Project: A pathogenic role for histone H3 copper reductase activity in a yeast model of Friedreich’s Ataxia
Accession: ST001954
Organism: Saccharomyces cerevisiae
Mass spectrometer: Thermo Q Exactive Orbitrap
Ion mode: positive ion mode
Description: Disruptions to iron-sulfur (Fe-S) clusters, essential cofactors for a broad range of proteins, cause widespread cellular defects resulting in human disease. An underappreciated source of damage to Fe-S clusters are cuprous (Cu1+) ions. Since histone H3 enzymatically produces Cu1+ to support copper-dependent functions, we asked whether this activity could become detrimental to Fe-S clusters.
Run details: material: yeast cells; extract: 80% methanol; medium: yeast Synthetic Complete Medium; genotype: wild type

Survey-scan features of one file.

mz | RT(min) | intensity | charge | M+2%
466.214 | 9.30 | 1.7e5 | - | -
196.961 | 9.30 | 1.5e5 | - | -
229.047 | 9.30 | 1.4e5 | - | -
111.056 | 9.30 | 1.4e5 | - | -
113.000 | 9.30 | 1.2e5 | - | -
122.027 | 9.30 | 8.2e4 | - | -
180.087 | 9.30 | 6.2e4 | - | -
278.063 | 9.35 | 9.2e5 | 1 | -
245.059 | 9.35 | 6.5e5 | - | -
247.140 | 9.35 | 2.6e5 | - | -
408.208 | 9.35 | 1.6e5 | - | -
219.097 | 9.35 | 1.6e5 | - | -
162.022 | 9.35 | 1.3e5 | - | -
260.052 | 9.35 | 1.3e5 | - | -
478.225 | 9.35 | 1.1e5 | - | -
385.127 | 9.35 | 1.1e5 | - | -
147.113 | 9.35 | 1.1e5 | - | -
100.112 | 9.35 | 8.9e4 | - | -
76.021 | 9.35 | 8.5e4 | - | -
162.058 | 9.35 | 6.6e4 | - | -
181.044 | 9.35 | 6.3e4 | - | -
418.204 | 9.35 | 6.3e4 | - | -
203.007 | 9.35 | 6.0e4 | - | -
243.026 | 9.40 | 8.7e5 | - | -
137.610 | 9.40 | 6.7e5 | - | -
262.140 | 9.40 | 6.6e5 | - | -
200.032 | 9.40 | 6.5e5 | - | -
160.043 | 9.40 | 6.4e5 | 1 | -
106.050 | 9.40 | 6.3e5 | - | -
252.073 | 9.40 | 2.1e5 | - | -
109.029 | 9.40 | 2.1e5 | - | -
137.046 | 9.40 | 1.6e5 | - | -
190.107 | 9.40 | 1.5e5 | - | -
207.005 | 9.40 | 1.4e5 | - | -
212.084 | 9.40 | 1.2e5 | - | -
98.060 | 9.40 | 1.1e5 | - | -
81.045 | 9.40 | 1.0e5 | - | -
185.056 | 9.40 | 9.0e4 | - | -
265.453 | 9.40 | 7.7e4 | - | -
180.052 | 9.40 | 5.9e4 | - | -
77.022 | 9.40 | 4.9e4 | - | -
247.054 | 9.40 | 3.7e4 | - | -
322.106 | 9.45 | 2.8e5 | - | -
273.147 | 9.45 | 1.6e5 | - | -
361.182 | 9.45 | 1.6e5 | - | -
289.161 | 9.45 | 1.5e5 | - | -
290.008 | 9.45 | 1.2e5 | - | -
215.048 | 9.45 | 1.0e5 | - | -
500.022 | 9.45 | 1.0e5 | - | -
137.059 | 9.45 | 8.1e4 | - | -
134.081 | 9.45 | 7.3e4 | - | -
245.113 | 9.45 | 4.9e4 | - | -
157.061 | 9.45 | 3.6e4 | - | -
476.199 | 9.50 | 9.9e5 | 1 | -
447.067 | 9.50 | 9.3e5 | 1 | -
76.076 | 9.50 | 6.5e5 | - | -
437.133 | 9.50 | 3.0e5 | 1 | -
424.156 | 9.50 | 3.0e5 | - | -
367.134 | 9.50 | 1.9e5 | - | -
333.177 | 9.50 | 1.5e5 | - | -
408.090 | 9.50 | 1.5e5 | - | -
288.030 | 9.50 | 1.3e5 | - | -
199.180 | 9.50 | 9.0e4 | - | -
292.103 | 9.50 | 8.6e4 | - | -
319.160 | 9.50 | 8.1e4 | - | -
79.022 | 9.50 | 7.8e4 | - | -
189.135 | 9.50 | 6.8e4 | - | -
580.191 | 9.50 | 6.7e4 | - | -
285.609 | 9.50 | 6.5e4 | - | -
415.211 | 9.50 | 5.6e4 | - | -
314.147 | 9.50 | 5.6e4 | - | -
217.129 | 9.50 | 5.3e4 | - | -
360.150 | 9.50 | 4.5e4 | - | -
149.081 | 9.50 | 4.4e4 | - | -
267.057 | 9.50 | 4.2e4 | - | -
120.081 | 9.50 | 3.9e4 | - | -
261.037 | 9.55 | 1.5e6 | 1 | -
310.113 | 9.55 | 1.1e6 | 1 | -
380.112 | 9.55 | 7.5e5 | 1 | -
282.097 | 9.55 | 6.8e5 | - | -
273.037 | 9.55 | 2.3e5 | - | -
202.180 | 9.55 | 1.7e5 | - | -
388.030 | 9.55 | 1.4e5 | - | -
568.120 | 9.55 | 1.2e5 | - | -
283.018 | 9.55 | 1.2e5 | - | -
264.087 | 9.55 | 1.1e5 | - | -
308.076 | 9.55 | 1.0e5 | - | -
291.154 | 9.55 | 9.0e4 | - | -
262.092 | 9.55 | 7.6e4 | - | -
386.231 | 9.55 | 7.6e4 | - | -
483.121 | 9.55 | 6.0e4 | - | -
158.117 | 9.55 | 5.6e4 | - | -
360.140 | 9.55 | 5.3e4 | - | -
497.981 | 9.55 | 5.0e4 | - | -
122.058 | 9.55 | 4.7e4 | - | -
195.088 | 9.55 | 4.4e4 | - | -
170.063 | 9.55 | 3.4e4 | - | -
366.187 | 9.60 | 4.6e5 | 1 | -
265.151 | 9.60 | 2.2e5 | - | -
181.061 | 9.60 | 1.8e5 | - | -
